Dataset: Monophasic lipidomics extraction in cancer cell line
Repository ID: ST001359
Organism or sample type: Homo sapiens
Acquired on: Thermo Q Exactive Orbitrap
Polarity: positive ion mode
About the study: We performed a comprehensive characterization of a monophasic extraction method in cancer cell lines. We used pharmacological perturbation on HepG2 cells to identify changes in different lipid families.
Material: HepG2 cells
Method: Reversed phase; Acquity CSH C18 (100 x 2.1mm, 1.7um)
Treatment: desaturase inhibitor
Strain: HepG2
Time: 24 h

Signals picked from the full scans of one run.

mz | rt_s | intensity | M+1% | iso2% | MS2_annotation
719.570 | 434 | 1.2e7 | 49 | 12 | C39H79N2O7P [M+H]+
760.512 | 434 | 1.2e7 | 43 | - | PS 34:2, C40H74NO10P [M+H]+
806.568 | 437 | 5.0e7 | 52 | 15 |
878.575 | 438 | 1.2e7 | 51 | 16 | PI 36:3, C45H81O13P [M+NH4]+
688.492 | 438 | 6.6e6 | 41 | 10 |
822.527 | 438 | 6.1e6 | 54 | 15 | PS 39:6, C45H76NO10P [M+H]+
768.553 | 441 | 1.2e7 | 48 | 13 |
878.619 | 443 | 1.2e7 | 51 | 17 |
810.527 | 444 | 9.2e6 | 48 | - | PS 38:5, C44H76NO10P [M+H]+
718.538 | 446 | 1.6e8 | 45 | 11 |
703.575 | 446 | 7.4e7 | 44 | 11 |
691.575 | 446 | 1.3e7 | 42 | 9 | C38H79N2O6P [M+H]+
856.584 | 446 | 1.1e7 | 56 | - |
738.507 | 446 | 5.8e7 | 47 | 14 | PE 36:5, C41H72NO8P [M+H]+
730.538 | 450 | 1.5e8 | 44 | 13 | C40H77NO8P+
786.529 | 450 | 2.1e7 | 50 | 15 |
904.590 | 450 | 1.6e7 | 54 | 16 | PI 38:4, C47H83O13P [M+NH4]+
792.574 | 450 | 1.2e7 | 46 | - | C42H83NO10P+
858.599 | 450 | 7.6e6 | 56 | 17 |
744.553 | 451 | 1.9e8 | 48 | 12 |
764.521 | 451 | 1.5e8 | 49 | 13 | PE 38:6, C43H74NO8P [M+H]+
706.538 | 451 | 3.6e7 | 42 | 12 | PC 30:0, C38H76NO8P [M+H]+
794.568 | 451 | 3.0e7 | 49 | 12 |
714.506 | 451 | 1.9e7 | 42 | 10 | C39H73NO8P+
768.554 | 451 | 6.5e6 | 45 | - |
369.351 | 453 | 1.5e7 | 28 | - | C27H45+
703.575 | 454 | 2.7e9 | 45 | 11 |
725.555 | 454 | 1.4e7 | 42 | 9 |
806.568 | 454 | 8.7e8 | 51 | 16 |
756.553 | 455 | 4.1e8 | 46 | 12 |
601.519 | 456 | 2.6e7 | 43 | 12 |
928.590 | 457 | 1.3e8 | 55 | 18 | PI 40:6, C49H83O13P [M+NH4]+
878.574 | 457 | 1.0e8 | 51 | 14 | PI 36:3, C45H81O13P [M+NH4]+
862.624 | 457 | 4.2e7 | 55 | 15 | C46H87NO13 [M+H]+
861.548 | 457 | 2.2e7 | 46 | 15 | C45H81O13P [M+H]+
651.534 | 457 | 1.9e7 | 43 | 13 |
911.564 | 457 | 1.7e7 | 54 | 17 |
706.538 | 458 | 3.1e9 | 42 | 11 | C38H76NO8P [M+H]+
718.536 | 458 | 3.7e7 | 46 | 13 |
770.568 | 458 | 2.7e7 | 47 | 13 |
832.584 | 459 | 1.6e8 | 56 | 17 | C48H82NO8P [M+H]+
728.519 | 459 | 2.0e7 | 39 | - | C40H75NO8P+
904.590 | 460 | 8.5e7 | 55 | 17 | PI 38:4, C47H83O13P [M+NH4]+
627.534 | 460 | 1.8e7 | 45 | 11 | C41H72O5 [M+H-H2O]+
887.564 | 460 | 1.4e7 | 52 | - | C47H83O13P [M+H]+
782.568 | 461 | 1.8e8 | 50 | - |
776.580 | 461 | 1.1e7 | 42 | 11 |
909.545 | 461 | 6.9e6 | 51 | - |
577.519 | 463 | 1.6e7 | 42 | 10 | C37H69O4+
752.521 | 463 | 6.5e6 | 46 | - | C42H75NO8P+
729.591 | 464 | 1.0e8 | 48 | 11 |
854.574 | 464 | 4.5e7 | 50 | 13 | C48H82NNaO8P+
716.568 | 464 | 1.6e7 | 44 | 10 | HexCer 34:1;O3, C40H77NO9 [M+H]+
858.523 | 465 | 8.2e6 | 75 | 34 | C46H78NNaO10P+
858.597 | 465 | 7.4e6 | 55 | 13 | PC 42:8, C50H84NO8P [M+H]+
836.543 | 466 | 5.4e8 | 53 | 15 | PS 40:6, C46H78NO10P [M+H]+
786.527 | 466 | 2.7e7 | 46 | 11 | PS 36:3, C42H76NO10P [M+H]+
732.554 | 467 | 4.7e9 | 45 | 12 |
754.534 | 468 | 1.9e7 | 40 | - |
536.165 | 469 | 2.1e7 | 40 | 28 |
782.568 | 470 | 9.5e8 | 49 | 13 |
764.521 | 470 | 4.2e8 | 48 | 13 | PE 38:6, C43H74NO8P [M+H]+
904.590 | 471 | 2.7e8 | 54 | 17 | PI 38:4, C47H83O13P [M+NH4]+
714.508 | 471 | 5.1e7 | 42 | 11 | PE 34:3, C39H72NO8P [M+H]+
887.563 | 471 | 4.6e7 | 55 | 16 |
627.535 | 472 | 5.4e7 | 44 | 12 |
758.513 | 472 | 6.8e6 | - | - |
808.584 | 473 | 2.8e8 | 52 | 15 |
930.605 | 473 | 1.7e7 | 58 | 19 | PI 40:5, C49H85O13P [M+NH4]+
820.583 | 473 | 8.0e6 | 49 | 17 |
717.592 | 474 | 3.0e7 | 41 | 10 |
664.490 | 474 | 9.1e6 | 35 | 9 | PE 30:0, C35H70NO8P [M+H]+
790.537 | 475 | 2.6e8 | 51 | 14 | PE 40:7, C45H76NO8P [M+H]+
732.609 | 476 | 2.0e7 | 40 | - |
705.591 | 477 | 2.6e8 | 44 | 11 | C39H82N2O6P+
720.555 | 477 | 2.5e8 | 44 | 11 | C39H79NO8P+
740.521 | 477 | 7.5e7 | 42 | 11 | PE 36:4, C41H74NO8P [M+H]+
762.526 | 477 | 4.4e7 | 48 | - | PS 34:1, C40H76NO10P [M+H]+
834.600 | 477 | 3.1e7 | 53 | - | PC 40:6, C48H84NO8P [M+H]+
766.559 | 478 | 3.2e7 | 49 | 12 | PG 34:1, C40H77O10P [M+NH4]+
577.519 | 478 | 1.7e7 | 44 | 7 | C37H69O4+
924.269 | 480 | 5.5e7 | 88 | 74 |
700.573 | 480 | 4.1e7 | 42 | 12 | HexCer 34:1;O2, C40H77NO8 [M+H]+
749.532 | 480 | 6.5e6 | - | - |
758.569 | 481 | 3.0e9 | 47 | 13 |
780.550 | 481 | 1.4e7 | 55 | - | C42H80NNaO8P+
854.575 | 481 | 8.7e6 | 50 | 18 | PI 34:1, C43H81O13P [M+NH4]+
812.543 | 482 | 1.7e8 | 49 | 14 |
690.507 | 483 | 1.3e8 | 41 | 10 |
838.558 | 484 | 5.7e7 | 56 | 14 |
820.585 | 484 | 1.4e7 | 53 | - |
770.568 | 485 | 1.3e8 | 47 | 13 | C43H81NO8P+
892.590 | 485 | 3.2e7 | 57 | 16 |
615.535 | 485 | 9.0e6 | 42 | 11 |
875.563 | 485 | 6.7e6 | 54 | - | C46H84O13P+
740.523 | 486 | 5.6e8 | 47 | 12 | C41H75NO8P+
717.591 | 486 | 7.6e7 | 43 | 11 |
750.528 | 488 | 6.7e6 | 45 | - | PS 33:0, C39H76NO10P [M+H]+
720.555 | 489 | 3.8e8 | 45 | 11 | C39H79NO8P+
796.583 | 489 | 5.2e7 | 52 | 14 | C45H83NO8P+
880.590 | 489 | 4.5e7 | 51 | 15 | PI 36:2, C45H83O13P [M+NH4]+
603.535 | 489 | 1.4e7 | 44 | 10 |
863.564 | 489 | 1.1e7 | 50 | 15 |
778.537 | 489 | 7.1e6 | 49 | - | C44H77NO8P+
766.538 | 491 | 5.5e8 | 49 | 13 | PE 38:5, C43H76NO8P [M+H]+
834.600 | 491 | 6.8e7 | 53 | 16 |
808.584 | 492 | 1.2e8 | 52 | - |
788.544 | 492 | 3.5e7 | 46 | - | PS 36:2, C42H78NO10P [M+H]+
792.552 | 493 | 1.9e7 | 52 | - | C45H79NO8P+
930.606 | 493 | 1.6e7 | 54 | - | PI 40:5, C49H85O13P [M+NH4]+
784.584 | 494 | 1.1e9 | 50 | 14 |
860.615 | 494 | 1.4e7 | 62 | 16 |
746.570 | 495 | 1.2e9 | 47 | 12 |
806.566 | 495 | 8.5e6 | 53 | - |
716.523 | 496 | 1.6e8 | 45 | 11 | C39H75NO8P+
800.542 | 496 | 8.4e6 | 42 | 16 | PS 37:3, C43H78NO10P [M+H]+
880.590 | 497 | 1.1e7 | 50 | - | PI 36:2, C45H83O13P [M+NH4]+
719.608 | 497 | 7.5e6 | 47 | 13 | SM 35:0;O2, C40H83N2O6P [M+H]+
906.606 | 499 | 5.5e7 | 54 | 17 | PI 38:3, C47H85O13P [M+NH4]+
1194.818 | 499 | 2.0e7 | 80 | 31 |
778.538 | 499 | 1.6e7 | 49 | - | C44H77NO8P+
629.550 | 499 | 1.4e7 | 50 | 11 |
889.580 | 499 | 1.0e7 | 55 | 15 | C47H85O13P [M+H]+
810.600 | 500 | 3.3e8 | 52 | 15 |
728.523 | 500 | 3.6e7 | 43 | 10 |
796.584 | 500 | 2.8e7 | 47 | - |
772.585 | 501 | 4.8e8 | 48 | 13 | C43H82NO8P [M+H]+
742.539 | 501 | 1.8e8 | 46 | 11 | C41H77NO8P+
778.595 | 501 | 2.1e7 | 48 | 14 |
702.588 | 501 | 8.8e6 | 44 | - | HexCer 34:0;O2, C40H79NO8 [M+H]+
822.599 | 502 | 1.1e7 | 52 | 16 | C47H85NO8P+
764.520 | 502 | 6.7e6 | 47 | - | C41H76NNaO8P+
718.575 | 502 | 6.0e6 | 49 | 10 | C40H80NO7P [M+H]+
864.574 | 502 | 5.9e6 | 53 | 15 | PS 42:6, C48H82NO10P [M+H]+
838.558 | 504 | 2.4e7 | 53 | 15 |
906.651 | 504 | 7.6e6 | 58 | 17 |
766.538 | 505 | 1.1e8 | 48 | - | PE 38:5, C43H76NO8P [M+H]+
814.559 | 505 | 5.0e7 | 48 | 14 |
754.539 | 505 | 4.0e7 | 47 | 14 |
719.607 | 508 | 1.4e7 | 46 | 11 | C40H84N2O6P+
734.570 | 509 | 1.2e8 | 44 | 11 |
798.600 | 510 | 4.5e7 | 50 | 14 | C45H85NO8P+
911.562 | 510 | 1.6e7 | 55 | 16 | C47H85NaO13P+
932.623 | 510 | 1.1e7 | 55 | 21 | PI 40:4, C49H87O13P [M+NH4]+
906.606 | 511 | 4.4e8 | 53 | 16 | PI 38:3, C47H85O13P [M+NH4]+
629.551 | 511 | 1.3e8 | 46 | 10 |
889.580 | 511 | 9.0e7 | 52 | 16 |
704.523 | 511 | 2.1e7 | 41 | - |
784.586 | 512 | 1.6e9 | 49 | 14 |
834.600 | 512 | 2.6e8 | 55 | 18 |
860.616 | 514 | 1.5e7 | 58 | - |
792.553 | 514 | 1.4e7 | 55 | - | PE 40:6, C45H78NO8P [M+H]+
806.567 | 514 | 8.5e6 | 49 | 20 |
768.554 | 515 | 5.4e7 | 51 | 14 |
754.538 | 515 | 2.8e7 | 46 | - |
731.607 | 516 | 5.3e8 | 47 | 12 | C41H84N2O6P+
810.600 | 516 | 2.8e8 | 53 | 15 |
730.540 | 516 | 2.1e7 | 51 | - | C40H77NO8P+
894.606 | 516 | 1.0e7 | 52 | - | PI 37:2, C46H85O13P [M+NH4]+
756.550 | 517 | 1.9e7 | 46 | - |
837.617 | 517 | 1.8e7 | 31 | 6 |
734.570 | 518 | 2.6e9 | 45 | 12 |
882.606 | 519 | 3.6e7 | 51 | 15 |
605.551 | 519 | 1.4e7 | 42 | 10 | C39H73O4+
865.579 | 519 | 9.5e6 | 49 | - |
890.654 | 519 | 8.4e6 | 54 | 18 | C48H91NO13 [M+H]+
782.564 | 521 | 2.1e7 | 50 | - |
862.633 | 521 | 8.4e6 | 61 | 27 | C50H88NO8P [M+H]+
840.577 | 521 | 6.9e6 | 52 | - |
814.558 | 522 | 5.3e7 | 50 | 14 |
761.152 | 522 | 6.7e6 | 120 | - |
760.586 | 523 | 6.7e9 | 48 | 13 |
760.048 | 523 | 6.8e6 | - | - |
761.646 | 524 | 1.2e7 | - | - |
998.289 | 525 | 2.3e7 | 84 | 80 |
757.624 | 525 | 1.5e7 | 54 | 15 |
920.622 | 525 | 7.8e6 | 56 | - |
610.185 | 527 | 1.4e7 | - | - |
611.185 | 527 | 9.4e6 | - | - |
612.182 | 527 | 6.1e6 | 43 | 23 |
792.552 | 527 | 3.0e8 | 52 | 14 | PE 40:6, C45H78NO8P [M+H]+
810.599 | 528 | 1.8e8 | 52 | - |
746.574 | 528 | 6.4e6 | 52 | - |
786.600 | 529 | 3.3e9 | 49 | 14 | C44H85NO8P+
742.539 | 529 | 3.0e8 | 45 | 12 | PE 36:3, C41H76NO8P [M+H]+
836.615 | 529 | 5.2e7 | 54 | 16 |
818.570 | 529 | 8.4e6 | 55 | - | C47H81NO8P+
538.520 | 530 | 5.5e7 | 39 | 7 | Cer 34:1;O2, C34H67NO3 [M+H]+
908.621 | 530 | 4.2e7 | 52 | 16 | PI 38:2, C47H87O13P [M+NH4]+
520.509 | 530 | 3.3e7 | 36 | 7 | Cer 34:1;O2, C34H67NO3 [M+H-H2O]+
808.581 | 530 | 1.9e7 | 45 | - |
631.566 | 530 | 1.1e7 | 47 | 14 |
891.594 | 530 | 8.7e6 | 57 | - |
768.554 | 532 | 3.1e8 | 48 | 14 |
862.633 | 532 | 8.7e6 | 53 | 16 |
790.559 | 533 | 3.7e7 | 49 | - |
692.523 | 533 | 2.5e7 | 43 | 11 | C37H75NO8P+
794.594 | 533 | 8.6e6 | 46 | - | PG 36:1, C42H81O10P [M+NH4]+
745.624 | 534 | 1.6e7 | 42 | 11 | C42H85N2O6P [M+H]+
748.586 | 535 | 4.2e8 | 46 | 12 | C41H82NO8P [M+H]+
882.606 | 535 | 2.7e7 | 54 | 15 | PI 36:1, C45H85O13P [M+NH4]+
605.551 | 535 | 1.8e7 | 43 | 8 |
865.579 | 535 | 8.3e6 | 55 | - |
733.623 | 538 | 1.3e8 | 45 | 12 | C41H85N2O6P [M+H]+
756.556 | 538 | 6.0e6 | 41 | - |
728.604 | 539 | 1.7e7 | 46 | 11 | HexCer 36:1;O2, C42H81NO8 [M+H]+
718.539 | 540 | 3.4e8 | 44 | 11 | PE 34:1, C39H76NO8P [M+H]+
740.520 | 540 | 7.6e6 | 37 | - | C39H76NO8P [M+Na]+
798.599 | 541 | 6.3e7 | 52 | - | C45H85NO8P+
908.622 | 541 | 4.6e7 | 52 | 18 | PI 38:2, C47H87O13P [M+NH4]+
631.566 | 541 | 1.6e7 | 41 | 11 |
891.595 | 541 | 9.8e6 | 54 | 22 |
768.554 | 543 | 9.5e8 | 49 | 13 |
824.615 | 543 | 9.6e6 | 56 | 19 | C47H86NO8P [M+H]+
627.535 | 543 | 7.5e6 | 46 | - |
744.555 | 544 | 2.5e8 | 47 | 12 |
794.568 | 544 | 6.4e7 | 49 | 15 | C45H81NO8P+
718.574 | 544 | 8.7e6 | 44 | - |
790.533 | 544 | 8.1e6 | 57 | 13 |
745.623 | 545 | 5.2e7 | 46 | 12 |
663.454 | 545 | 1.5e7 | 52 | 12 |
680.481 | 545 | 8.8e6 | 52 | 10 |
771.638 | 545 | 7.4e6 | 45 | 12 |
748.586 | 546 | 1.5e8 | 45 | 11 | C41H82NO8P [M+H]+
750.559 | 546 | 1.8e7 | 50 | 18 |
862.632 | 546 | 1.3e7 | 54 | 18 |
764.575 | 546 | 1.1e7 | 57 | 15 |
836.616 | 549 | 2.5e7 | 55 | - |
744.590 | 549 | 1.8e7 | 38 | - |
934.638 | 549 | 1.3e7 | 55 | 17 | PI 40:3, C49H89O13P [M+NH4]+
812.616 | 550 | 3.2e8 | 52 | 15 |
540.535 | 550 | 4.0e7 | 37 | 7 |
774.601 | 551 | 4.7e8 | 49 | 13 |
838.631 | 551 | 2.6e7 | 54 | 16 |
766.537 | 552 | 8.5e6 | 46 | - |
720.591 | 552 | 7.1e6 | 49 | 12 | PC O-32:0, C40H82NO7P [M+H]+
1068.686 | 552 | 6.0e6 | 68 | 25 |
800.616 | 554 | 1.3e8 | 51 | 14 |
762.601 | 555 | 7.7e7 | 45 | 11 | C42H84NO8P [M+H]+
756.555 | 556 | 5.2e7 | 48 | 13 | C42H79NO8P+
746.607 | 556 | 2.0e7 | 45 | 10 |
732.555 | 556 | 1.1e7 | 46 | - |
730.621 | 558 | 6.9e6 | 44 | 12 |
552.536 | 559 | 8.2e6 | 41 | 8 | Cer 35:1;O2, C35H69NO3 [M+H]+
658.542 | 560 | 1.7e7 | 45 | 12 | DG 38:6, C41H68O5 [M+NH4]+
820.585 | 560 | 6.2e6 | 54 | - | C47H83NO8P+
826.632 | 563 | 6.1e6 | 53 | 15 |
794.570 | 564 | 1.4e7 | 50 | - | PE 40:5, C45H80NO8P [M+H]+
770.570 | 565 | 4.6e7 | 48 | 13 | PE 38:3, C43H80NO8P [M+H]+
1072.309 | 566 | 4.9e7 | 106 | 102 |
812.617 | 567 | 4.1e8 | 52 | 15 |
838.631 | 567 | 3.0e7 | 55 | 16 |
732.555 | 567 | 2.0e7 | 47 | - |
834.598 | 567 | 6.3e6 | 55 | 14 |
864.647 | 571 | 1.0e7 | 55 | 15 |
785.652 | 572 | 7.4e7 | 52 | 14 | C45H90N2O6P+
762.602 | 572 | 1.2e9 | 47 | 13 | C42H84NO8P [M+H]+
784.582 | 572 | 2.0e7 | 46 | - |
882.560 | 572 | 7.7e6 | 47 | 16 |
684.203 | 573 | 1.9e7 | 62 | 48 |
558.510 | 573 | 1.4e7 | 37 | 9 | DG 30:0, C33H64O5 [M+NH4]+
759.639 | 574 | 2.4e8 | 48 | 13 | C43H88N2O6P+
918.686 | 574 | 9.5e6 | 54 | 19 | C50H95NO13 [M+H]+
788.617 | 577 | 2.4e9 | 50 | 14 | C44H87NO8P+
814.631 | 577 | 2.7e8 | 51 | 14 | C46H88NO8P [M+H]+
810.597 | 577 | 3.1e7 | 49 | - | C44H86NNaO8P+
908.574 | 577 | 9.6e6 | 46 | 14 |
811.667 | 578 | 4.6e7 | 53 | 17 | C47H92N2O6P+
584.525 | 578 | 2.0e7 | 37 | 8 | DG 32:1, C35H66O5 [M+NH4]+
770.571 | 582 | 4.9e8 | 48 | 13 | PE 38:3, C43H80NO8P [M+H]+
785.654 | 582 | 8.3e7 | 49 | 13 |
796.584 | 582 | 1.2e7 | 57 | - | PE 40:4, C45H82NO8P [M+H]+
838.631 | 582 | 6.4e6 | 61 | - |
792.551 | 583 | 1.9e7 | 47 | 13 | C43H80NNaO8P+
840.647 | 585 | 1.5e7 | 52 | 15 |
566.551 | 587 | 7.7e7 | 41 | 9 | Cer 36:1;O2, C36H71NO3 [M+H]+
548.541 | 587 | 3.4e7 | 41 | 8 | C36H70NO2+
720.555 | 587 | 1.7e7 | 46 | 11 | PE 34:0, C39H78NO8P [M+H]+
653.656 | 587 | 1.5e7 | 46 | 11 |
588.533 | 587 | 6.7e6 | 38 | 8 |
776.617 | 589 | 4.0e7 | 48 | - | C43H87NO8P+
610.541 | 591 | 2.3e7 | 39 | 9 |
787.669 | 592 | 2.7e7 | 41 | 11 |
802.632 | 592 | 2.5e7 | 51 | 16 |
746.571 | 593 | 1.9e8 | 46 | 12 |
761.653 | 593 | 7.2e7 | 49 | 13 |
756.635 | 593 | 2.7e7 | 52 | 14 | HexCer 38:1;O2, C44H85NO8 [M+H]+
768.552 | 593 | 1.4e7 | 45 | - |
772.586 | 593 | 1.3e7 | 44 | 14 |
636.557 | 593 | 1.2e7 | 44 | 10 | DG 36:3, C39H70O5 [M+NH4]+
778.621 | 593 | 6.7e6 | 45 | 11 |
822.601 | 594 | 6.9e6 | 52 | 18 | PE 42:5, C47H84NO8P [M+H]+
592.567 | 595 | 1.2e7 | 43 | 9 |
796.586 | 595 | 7.6e6 | 52 | - | C45H83NO8P+
799.670 | 597 | 6.9e7 | 52 | 15 | C46H92N2O6P+
773.655 | 600 | 4.9e7 | 52 | 14 | C44H90N2O6P+
1146.329 | 603 | 3.4e7 | 110 | - |
568.568 | 607 | 4.1e7 | 40 | 9 | Cer 36:0;O2, C36H73NO3 [M+H]+
988.732 | 610 | 1.3e7 | 61 | 21 |
1010.713 | 610 | 8.3e6 | 60 | 21 |
801.686 | 617 | 6.2e6 | 53 | - |
758.223 | 621 | 1.8e7 | 70 | 57 |
972.735 | 621 | 6.2e6 | 62 | 20 | C54H101NO13 [M+H]+
813.685 | 623 | 5.3e8 | 54 | 15 | C47H94N2O6P+
835.665 | 623 | 1.4e7 | 53 | 15 | C47H93N2NaO6P+
790.633 | 624 | 6.7e7 | 49 | 13 | C44H89NO8P+
816.647 | 625 | 7.1e7 | 51 | 15 | C46H90NO8P [M+H]+
946.719 | 625 | 2.7e7 | 59 | 19 | C52H99NO13 [M+H]+
968.700 | 625 | 7.7e6 | 56 | 19 |
787.670 | 626 | 4.1e8 | 51 | 14 |
551.504 | 626 | 3.1e7 | 41 | 9 |
842.663 | 626 | 1.7e7 | 56 | 16 | C48H92NO8P [M+H]+
1160.003 | 626 | 1.4e7 | 76 | 33 |
809.650 | 626 | 1.1e7 | 51 | 14 |
586.541 | 626 | 1.0e8 | 40 | 9 | DG 32:0, C35H68O5 [M+NH4]+
591.496 | 626 | 3.3e7 | 39 | 8 |
313.274 | 627 | 2.0e7 | 22 | 3 | C19H37O3+
1186.020 | 628 | 1.1e7 | 83 | 34 |
612.557 | 628 | 1.9e8 | 42 | 10 |
577.520 | 628 | 3.5e7 | 40 | 9 | C37H69O4+
617.512 | 629 | 5.2e7 | 41 | 9 |
826.677 | 629 | 1.7e7 | 56 | 18 | C48H92NO9+
339.290 | 629 | 1.0e7 | 25 | 2 |
848.658 | 629 | 9.5e6 | 59 | 18 |
662.572 | 629 | 9.0e6 | 49 | 11 |
638.573 | 632 | 5.8e7 | 45 | 11 | DG 36:2, C39H72O5 [M+NH4]+
643.528 | 632 | 2.1e7 | 44 | 10 |
603.536 | 632 | 1.1e7 | 44 | 11 | C39H72O5 [M+H-H2O]+
827.701 | 638 | 1.4e7 | 54 | 15 |
620.598 | 639 | 9.8e6 | 44 | 10 |
594.583 | 640 | 5.0e7 | 43 | 10 |
576.572 | 640 | 1.9e7 | 42 | 9 |
681.688 | 640 | 1.5e7 | 50 | 12 |
815.700 | 641 | 4.9e7 | 53 | 15 |
810.683 | 641 | 1.2e7 | 53 | 16 | HexCer 42:2;O2, C48H91NO8 [M+H]+
801.685 | 641 | 9.7e6 | 51 | - |
784.668 | 643 | 4.9e7 | 51 | 15 | HexCer 40:1;O2, C46H89NO8 [M+H]+
789.685 | 643 | 4.1e7 | 51 | 13 |
806.648 | 643 | 1.7e7 | 53 | 16 |
766.656 | 643 | 7.0e6 | 49 | 13 | C46H89NO8 [M+H-H2O]+
646.614 | 644 | 1.5e7 | 48 | 11 | C42H79NO3 [M+H]+
827.701 | 646 | 1.2e7 | 59 | 17 |
620.599 | 647 | 2.1e7 | 46 | 11 |
602.588 | 647 | 6.7e6 | 46 | - | C40H76NO2+
801.686 | 649 | 7.4e7 | 53 | 15 |
622.615 | 656 | 6.5e6 | 45 | 10 |
596.599 | 657 | 2.4e7 | 42 | 9 | C38H78NO3+
990.748 | 659 | 6.9e6 | 62 | 21 |
786.684 | 660 | 9.5e6 | 51 | 14 | HexCer 40:0;O2, C46H91NO8 [M+H]+
634.615 | 662 | 1.2e7 | 46 | 11 | Cer 41:2;O2, C41H79NO3 [M+H]+
832.242 | 662 | 1.1e7 | 79 | 70 |
608.599 | 665 | 1.3e7 | 43 | 10 | Cer 39:1;O2, C39H77NO3 [M+H]+
798.684 | 667 | 1.1e7 | 52 | 15 | HexCer 41:1;O2, C47H91NO8 [M+H]+
803.702 | 667 | 6.7e6 | 52 | 15 |
974.752 | 670 | 6.8e6 | 61 | 21 | C54H103NO13 [M+H]+
815.701 | 673 | 1.7e8 | 53 | 16 |
837.681 | 673 | 6.7e6 | 54 | 16 |
619.527 | 674 | 4.2e7 | 41 | 10 |
579.535 | 674 | 2.9e7 | 41 | 9 | C37H71O4+
313.274 | 674 | 7.9e6 | 22 | 2 |
614.573 | 675 | 1.2e8 | 42 | 9 | DG 34:0, C37H72O5 [M+NH4]+
640.588 | 675 | 4.2e7 | 47 | 11 | DG 36:1, C39H74O5 [M+NH4]+
341.305 | 675 | 7.9e6 | 23 | 3 |
605.552 | 675 | 7.7e6 | 44 | 10 |
645.543 | 676 | 1.5e7 | 43 | 10 |
666.604 | 676 | 7.6e6 | 49 | 13 | DG 38:2, C41H76O5 [M+NH4]+
828.693 | 677 | 9.1e6 | 53 | 16 |
850.675 | 677 | 6.3e6 | 53 | 16 |
648.630 | 684 | 7.4e7 | 48 | 12 |
630.619 | 684 | 2.1e7 | 46 | 11 | C42H80NO2+
749.750 | 684 | 8.2e6 | 56 | 15 |
670.611 | 684 | 7.9e6 | 49 | 12 |
735.734 | 685 | 1.7e7 | 53 | 15 |
622.614 | 687 | 8.7e7 | 45 | 10 | Cer 40:1;O2, C40H79NO3 [M+H]+
604.604 | 687 | 3.0e7 | 43 | 10 | C40H78NO2+
709.719 | 687 | 2.2e7 | 52 | 13 |
644.596 | 687 | 9.5e6 | 44 | 10 |
723.734 | 687 | 9.4e6 | 50 | 13 | C46H95N2O3+
812.699 | 689 | 2.0e7 | 53 | 16 | HexCer 42:1;O2, C48H93NO8 [M+H]+
834.680 | 689 | 9.0e6 | 54 | 16 | C48H93NNaO8+
817.717 | 689 | 1.4e7 | 54 | 15 |
648.631 | 693 | 1.6e7 | 47 | 13 | C42H81NO3 [M+H]+
906.262 | 696 | 7.2e6 | 90 | 79 |
650.646 | 700 | 2.6e7 | 47 | 11 |
624.631 | 703 | 3.9e7 | 45 | 11 | Cer 40:0;O2, C40H81NO3 [M+H]+
636.630 | 709 | 2.9e7 | 46 | 11 | Cer 41:1;O2, C41H81NO3 [M+H]+
723.735 | 709 | 6.1e6 | 51 | - |
618.620 | 709 | 9.8e6 | 45 | 9 |
638.646 | 723 | 1.0e7 | 47 | 11 |
980.280 | 726 | 6.0e6 | 97 | 89 |
650.646 | 729 | 7.4e7 | 48 | 12 | Cer 42:1;O2, C42H83NO3 [M+H]+
632.635 | 729 | 2.3e7 | 46 | 11 | C42H82NO2+
672.627 | 729 | 9.8e6 | 47 | 11 |
737.750 | 730 | 1.8e7 | 53 | 14 |
751.766 | 730 | 8.9e6 | 54 | 15 |
367.336 | 731 | 1.6e7 | 30 | 4 |
652.662 | 743 | 2.8e7 | 48 | 12 | Cer 42:0;O2, C42H85NO3 [M+H]+
882.735 | 765 | 3.8e7 | 65 | 22 |
279.159 | 768 | 1.8e7 | 18 | - |
367.337 | 770 | 4.3e7 | 30 | 4 |
